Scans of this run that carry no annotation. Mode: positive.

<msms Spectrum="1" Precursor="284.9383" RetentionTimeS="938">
<mz>115.9755 116.9820 117.9741 192.8905 194.8841 202.8899 203.9108 210.9036 212.8988 215.9111 220.8901 222.8858 228.9183 230.9091 232.8889 233.9234 235.9187 238.9014</mz>
<intensity>32.03 42.65 23.69 60.11 35.30 53.61 23.69 100.00 31.69 65.53 30.22 23.36 43.95 41.82 24.18 48.36 28.59 44.78</intensity>
</msms>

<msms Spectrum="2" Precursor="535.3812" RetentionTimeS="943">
<mz>140.0601 184.9088 202.8907 209.9159 220.9970 226.9109 245.1272 318.8251 323.2460 330.2492 336.8373 343.2569 344.8608 354.8513 355.3407 369.3625 408.8357 535.3815</mz>
<intensity>19.95 21.41 18.18 17.88 24.63 16.71 18.47 38.43 17.30 17.00 20.83 17.88 21.12 17.59 39.31 34.30 20.24 100.00</intensity>
</msms>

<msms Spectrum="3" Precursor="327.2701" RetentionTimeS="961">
<mz>115.9819 116.9848 117.9752 137.8668 186.0141 210.9118 215.9152 217.9077 220.8969 222.8902 230.9021 233.9297 235.9280 238.7684 243.9145 263.9235 325.2544 327.2713</mz>
<intensity>8.21 9.72 9.15 8.40 8.30 11.13 21.13 8.87 8.87 8.11 9.15 15.28 8.96 7.17 22.83 11.79 14.90 100.00</intensity>
</msms>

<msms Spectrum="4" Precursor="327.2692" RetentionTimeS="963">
<mz>115.9787 117.9738 135.9866 158.9837 194.1912 202.8934 212.9088 215.9121 217.9129 221.8921 230.8959 233.9266 235.9217 240.9014 251.9438 253.9304 325.2491 327.2683</mz>
<intensity>12.46 11.22 6.36 12.90 6.36 5.83 12.46 7.51 11.13 6.36 9.45 11.57 7.24 6.36 7.24 7.24 24.83 100.00</intensity>
</msms>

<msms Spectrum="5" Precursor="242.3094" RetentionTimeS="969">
<mz>93.0653 100.1216 129.1618 130.1708 133.9911 142.1744 143.1764 161.1204 176.1377 179.1022 184.2264 186.1211 186.2406 200.1120 201.1100 202.1516 203.1518 215.1517</mz>
<intensity>12.15 43.53 14.17 10.12 11.94 100.00 9.72 14.78 13.35 12.35 13.16 9.72 63.13 9.31 10.12 10.12 9.52 12.15</intensity>
</msms>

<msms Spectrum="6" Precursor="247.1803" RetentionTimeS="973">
<mz>102.1067 107.0658 124.0937 125.0949 148.0945 149.0965 150.0924 165.1228 166.1264 189.1228 230.1539</mz>
<intensity>2.50 11.28 100.00 4.56 38.26 6.88 2.21 16.54 4.06 8.02 2.27</intensity>
</msms>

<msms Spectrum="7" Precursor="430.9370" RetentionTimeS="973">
<mz>106.0141 158.9726 159.9760 160.9780 165.1262 182.9069 184.8999 226.9640 252.8867 278.1673 283.2762 284.0362 287.1873 294.9529 312.0238 387.1898 400.1415 429.3589</mz>
<intensity>8.01 100.00 9.61 9.30 11.86 24.35 25.17 67.48 7.21 7.37 7.21 7.86 7.37 16.99 9.78 7.69 8.17 9.45</intensity>
</msms>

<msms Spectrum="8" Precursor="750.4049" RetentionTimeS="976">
<mz>158.9599 159.9703 180.0878 239.2360 251.0932 321.9580 325.1545 408.8745 447.2896 559.6988 692.6767 709.3792 710.3776 711.3147 711.3812 712.3797 712.4788 713.3971</mz>
<intensity>7.35 7.35 7.09 7.75 8.53 6.96 8.01 8.01 7.35 7.35 8.14 100.00 40.43 13.51 57.37 33.86 11.29 8.80</intensity>
</msms>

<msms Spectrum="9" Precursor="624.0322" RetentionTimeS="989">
<mz>331.9517 393.9691 413.9751 455.9872 475.9919 477.9883 540.0046 558.0142 622.0282 624.0309</mz>
<intensity>2.39 3.84 2.40 2.94 3.17 5.07 14.76 4.43 100.00 2.15</intensity>
</msms>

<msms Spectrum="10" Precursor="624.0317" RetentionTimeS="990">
<mz>393.9691 413.9762 455.9867 475.9925 477.9879 540.0049 558.0173 622.0293 624.0337</mz>
<intensity>3.54 2.74 3.55 3.02 6.00 13.17 4.29 100.00 2.94</intensity>
</msms>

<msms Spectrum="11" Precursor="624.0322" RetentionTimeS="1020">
<mz>393.9695 415.9715 455.9857 475.9927 477.9873 540.0052 558.0159 622.0285</mz>
<intensity>3.24 2.18 3.04 3.37 5.22 12.57 3.93 100.00</intensity>
</msms>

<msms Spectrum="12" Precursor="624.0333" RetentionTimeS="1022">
<mz>393.9703 415.9724 455.9874 475.9941 477.9897 540.0063 558.0168 622.0308 624.0328</mz>
<intensity>3.51 2.15 2.31 3.46 5.16 12.08 3.66 100.00 2.11</intensity>
</msms>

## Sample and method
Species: Homo sapiens
Instrument: maXis
Preparation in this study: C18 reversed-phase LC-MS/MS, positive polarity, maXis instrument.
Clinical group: inflammatory bowel disease
Method: C18 LC-MS/MS, positive mode, maXis
Material: stool
Project: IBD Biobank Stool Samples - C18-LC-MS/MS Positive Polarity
